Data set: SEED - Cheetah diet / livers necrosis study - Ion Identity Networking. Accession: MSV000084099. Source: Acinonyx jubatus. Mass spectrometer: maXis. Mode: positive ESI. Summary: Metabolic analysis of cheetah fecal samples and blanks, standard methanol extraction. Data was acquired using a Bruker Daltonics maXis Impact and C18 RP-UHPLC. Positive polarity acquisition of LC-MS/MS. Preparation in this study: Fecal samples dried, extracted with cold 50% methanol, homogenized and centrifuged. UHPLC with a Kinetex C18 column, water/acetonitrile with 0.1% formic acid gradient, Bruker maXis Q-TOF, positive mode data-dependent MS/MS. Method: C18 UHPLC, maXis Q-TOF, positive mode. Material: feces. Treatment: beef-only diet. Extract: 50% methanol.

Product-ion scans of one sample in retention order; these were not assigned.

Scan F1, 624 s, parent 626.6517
190.9035:19 478.9871:6 540.0222:6 541.0132:14 542.0051:7 560.0236:6 623.0313:100 623.5196:7 624.0307:58 625.0344:19

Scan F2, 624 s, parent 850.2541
223.0630:16 299.0638:31 355.0711:100 356.0717:40 357.0674:21 359.0291:23 371.1013:38 373.0943:14 429.0884:31 445.1216:18

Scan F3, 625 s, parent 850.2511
223.0646:24 299.0614:23 355.0702:100 356.0704:32 357.0686:21 359.0284:26 371.1010:35 372.1025:14 429.0867:23 445.1183:13

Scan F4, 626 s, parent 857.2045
299.0641:4 355.0693:9 356.0701:9 357.0679:14 358.0708:5 359.0657:5 373.1010:4 431.0867:4 855.2057:100 857.2076:61

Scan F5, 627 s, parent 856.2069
223.0655:16 299.0692:15 300.0648:11 355.0714:47 356.0737:38 357.0680:43 358.0738:21 359.0308:15 361.0316:16 856.2078:100

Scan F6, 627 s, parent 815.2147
167.0557:27 221.0833:27 239.0957:46 281.0523:46 285.0096:22 299.0611:49 355.0702:100 356.0714:34 357.0700:18 359.0226:21

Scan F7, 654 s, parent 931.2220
300.0632:13 355.0710:18 356.0706:20 357.0679:31 358.0627:12 371.1033:15 373.1022:16 374.1031:12 929.2244:100 931.2260:77

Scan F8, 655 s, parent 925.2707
223.0653:22 299.0624:28 341.0190:18 355.0704:100 356.0719:38 357.0682:20 359.0304:30 371.1020:44 429.0889:33 445.1213:16

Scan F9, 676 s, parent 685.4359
685.2837:1 685.4362:100

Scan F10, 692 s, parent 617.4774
90.9769:3 415.9849:3 455.9886:4 476.0023:5 540.0078:20 558.0121:6 559.5193:100 560.5190:36 561.5223:7 615.5762:12

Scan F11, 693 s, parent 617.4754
393.9748:5 455.9895:4 475.9956:6 477.9840:8 540.0063:15 558.0236:5 559.5176:100 560.5198:36 561.5190:8 615.5831:13

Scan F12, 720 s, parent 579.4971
216.9230:7 576.4218:8 577.3567:6 579.4964:100

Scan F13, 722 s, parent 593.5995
226.9525:4 309.3285:19 310.3116:100 311.3144:31 327.3362:23 328.3475:4 593.5985:6

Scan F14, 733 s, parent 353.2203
83.0575:3 124.0884:15 148.0867:64 149.0897:8 230.1403:100 231.1430:12 254.1433:5
